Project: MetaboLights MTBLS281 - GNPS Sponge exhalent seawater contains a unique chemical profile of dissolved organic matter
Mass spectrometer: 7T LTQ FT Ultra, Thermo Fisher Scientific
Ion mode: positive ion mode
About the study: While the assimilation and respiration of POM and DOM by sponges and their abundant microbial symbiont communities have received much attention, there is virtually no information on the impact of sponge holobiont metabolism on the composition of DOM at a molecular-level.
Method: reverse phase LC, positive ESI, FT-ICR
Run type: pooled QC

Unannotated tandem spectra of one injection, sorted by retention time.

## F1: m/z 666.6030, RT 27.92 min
strong (>30%): 539.4633 586.1956 602.3218 610.4611 648.3246 649.2232
medium (5-30%): 367.4506 448.4460 491.1338 531.0827 542.2844 554.1617 561.3029 620.3294 621.7655 630.4041 631.8003 639.2944

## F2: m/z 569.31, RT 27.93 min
strong (>30%): 525.1074 526.1558 551.1318
medium (5-30%): 294.0559 395.0921 442.3345 490.1721 508.4307 510.7430 523.2449 524.1811 534.3445 537.3239 540.4972 541.1155 542.1694 550.3311 552.2563

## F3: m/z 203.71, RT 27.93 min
strong (>30%): 159.9756 161.0312 162.0515 163.0635 175.0432 176.1403 186.0495 187.0539 188.0177 189.0582
medium (5-30%): 126.0640 145.1415 145.9579 147.1156 148.0129 167.8861 174.0198 185.1352

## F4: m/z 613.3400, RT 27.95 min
strong (>30%): 570.3185 595.2833 596.0638
medium (5-30%): 306.2155 345.2780 463.2173 484.1344 485.3588 501.5378 557.2155 566.4091 567.3271 568.4625 569.2431 583.2147 585.2809 586.2365 594.4284

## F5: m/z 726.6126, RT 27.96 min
strong (>30%): 431.0240 432.0323 708.2463
medium (5-30%): 396.1651 397.0328 407.2150 430.0519 450.0870 473.2037 519.2916 644.0835 650.5298 663.0472 682.1757 683.1404 683.8422 690.3071 709.0569

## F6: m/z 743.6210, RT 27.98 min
strong (>30%): 725.3348
medium (5-30%): 421.2740 427.3052 444.7594 457.5578 479.5793 494.6989 516.8156 569.3251 615.3555 623.4804 645.6028 681.4073 699.0945 699.9088 713.4510 714.4499 726.5498

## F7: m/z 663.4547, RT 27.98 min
strong (>30%): 552.2547 607.3215 608.2747
medium (5-30%): 551.2299 621.4984 646.2554 647.3715
weak (<5%): 495.1461 496.3526 520.9846 537.3938 604.2994 605.2256 606.7569 618.2845 620.2208 629.3038

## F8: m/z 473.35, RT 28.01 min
strong (>30%): 413.2880 431.2226 455.1241
medium (5-30%): 411.2856 429.2250 430.1826 456.1988
weak (<5%): 282.1783 347.1433 410.1805 427.2983 428.1819 436.0697 437.1410 442.2038 443.0208 445.2131 454.1475

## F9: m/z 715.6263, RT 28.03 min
strong (>30%): 308.0810 595.3306 656.3316 697.2385
medium (5-30%): 450.2043 479.9980 498.1076 548.7299 627.5226 633.3504 635.1871 655.6559 657.0097 657.7806 669.5135 671.1979 677.2376 678.9634

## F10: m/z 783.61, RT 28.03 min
strong (>30%): 765.2899
medium (5-30%): 418.3705 435.1608 473.3218 483.4605 529.9457 613.3008 621.2183 646.9395 655.4101 691.4888 701.5014 722.5276 725.6878 738.1259 739.1122 740.4670 747.3818

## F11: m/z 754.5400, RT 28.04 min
strong (>30%): 695.3101
medium (5-30%): 571.4896 682.4098 711.3366 718.6470 736.1917
weak (<5%): 419.1123 421.2545 470.0244 485.1240 487.2289 549.6080 558.5862 671.9144 686.2702 708.7007 719.3027 737.0568

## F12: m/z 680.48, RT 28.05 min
strong (>30%): 662.4648 663.2128
medium (5-30%): 349.0321 372.2485 416.2562 423.2932 506.2255 535.1324 580.4476 621.5690 623.5157 634.6743 636.5007 648.2774 652.4403 653.1240 661.4825 670.7858
